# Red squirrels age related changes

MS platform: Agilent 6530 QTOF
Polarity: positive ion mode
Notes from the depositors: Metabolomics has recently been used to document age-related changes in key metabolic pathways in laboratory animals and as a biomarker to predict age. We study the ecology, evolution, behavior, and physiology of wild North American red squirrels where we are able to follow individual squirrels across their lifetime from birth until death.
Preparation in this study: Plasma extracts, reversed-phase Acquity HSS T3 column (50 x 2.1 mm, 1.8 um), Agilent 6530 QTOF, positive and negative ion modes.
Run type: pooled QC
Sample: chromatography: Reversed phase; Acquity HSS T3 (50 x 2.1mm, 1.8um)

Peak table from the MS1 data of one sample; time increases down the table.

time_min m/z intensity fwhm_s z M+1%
22.10 313.270 2.4e3 3 - -
22.11 512.417 1.4e4 4 1 27
22.11 495.389 3.7e3 5 - -
22.11 610.308 3.4e3 2 - -
22.11 436.765 2.4e3 2 - -
22.12 801.986 9.9e3 2 2 105
22.12 287.633 9.2e3 3 - -
22.12 289.632 6.9e3 6 - -
22.12 550.303 6.0e3 3 2 50
22.12 604.292 5.3e3 5 1 47
22.12 547.801 5.2e3 4 - -
22.12 546.799 4.9e3 4 - -
22.12 456.405 3.5e3 7 - -
22.12 281.640 2.3e3 4 - -
22.13 807.966 9.7e3 3 2 86
22.13 806.967 5.0e3 3 2 79
22.13 559.299 3.8e3 5 2 58
22.13 623.439 3.1e3 2 - -
22.13 813.988 3.0e3 4 2 101
22.13 806.463 2.9e3 3 - -
22.13 818.963 2.9e3 3 2 75
22.13 604.297 2.8e3 5 - -
22.13 800.979 2.5e3 3 - -
22.13 287.137 2.5e3 4 - -
22.14 810.978 9.4e3 4 2 96
22.15 547.336 7.4e3 3 - -
22.15 819.966 4.1e3 4 2 94
22.15 822.980 3.8e3 4 2 88
22.16 590.322 6.5e3 6 - -
22.16 560.299 6.1e3 5 2 61
22.16 563.316 4.9e3 5 2 53
22.16 556.442 4.3e3 6 1 44
22.17 283.262 1.1e4 8 1 24
22.17 955.576 7.1e3 3 1 53
22.17 979.582 5.0e3 3 1 62
22.18 291.647 1.1e4 6 1 9
22.18 530.295 6.6e3 3 - -
22.18 605.421 6.3e3 5 1 31
22.18 777.960 5.2e3 3 - -
22.18 269.247 4.8e3 3 - -
22.18 377.238 3.4e3 3 - -
22.18 300.637 2.9e3 5 - -
22.19 995.611 7.9e3 3 - -
22.19 786.975 5.4e3 3 2 89
22.19 258.623 4.6e3 4 - -
22.19 399.218 4.4e3 3 - -
22.19 765.963 3.8e3 4 - -
22.19 270.623 2.6e3 5 - -
22.19 795.962 2.5e3 4 2 72
22.19 649.448 2.5e3 4 - -
22.19 184.074 2.5e3 4 - -
22.19 419.277 2.5e3 7 - -
22.19 515.311 9.9e3 3 2 57
22.19 536.300 6.7e3 4 2 51
22.19 506.295 5.1e3 3 - -
22.19 297.150 4.9e3 4 - -
22.19 774.975 4.8e3 3 2 79
22.19 534.345 4.7e3 4 - -
22.19 535.312 3.5e3 3 - -
22.19 417.780 2.5e3 2 2 52
22.20 240.101 3.4e3 5 - -
22.20 580.301 2.9e3 5 - -
22.20 277.634 2.3e3 4 - -
22.21 454.294 1.2e4 3 1 29
22.21 463.303 9.3e3 4 1 34
22.21 476.280 3.2e3 3 - -
22.21 868.563 2.6e3 3 - -
22.22 530.320 1.2e4 5 1 33
22.22 393.232 5.7e3 4 - -
22.22 373.236 4.7e3 4 - -
22.23 507.330 1.3e4 4 - -
22.23 410.259 3.8e3 4 - -
22.23 600.279 3.5e3 5 - -
22.24 353.176 3.7e3 4 - -
22.24 294.176 2.3e3 3 - -
22.25 551.353 1.2e4 4 1 43
22.25 437.303 6.3e3 3 - -
22.25 182.980 2.4e3 7 - -
22.25 335.253 2.3e3 5 - -
22.25 141.959 9.8e3 6 - -
22.25 145.954 9.8e3 6 - -
22.25 292.655 8.4e3 4 - -
22.25 333.243 5.5e3 5 - -
22.25 357.240 5.1e3 2 - -
22.25 297.239 3.1e3 6 - -
22.25 168.982 2.8e3 6 - -
22.25 126.985 2.6e3 6 - -
22.25 475.309 2.6e3 5 - -
22.25 182.983 2.3e3 5 - -
22.25 375.251 2.3e3 6 - -
22.26 595.382 1.2e4 4 1 34
22.26 347.258 1.0e4 3 1 28
22.26 309.240 9.1e3 4 - -
22.26 99.969 7.4e3 7 - -
22.26 140.994 7.1e3 6 - -
22.26 382.293 4.8e3 3 - -
22.26 305.246 4.7e3 5 - -
22.26 116.986 4.0e3 6 - -
22.26 485.329 3.8e3 3 1 40
22.26 403.222 3.3e3 4 - -
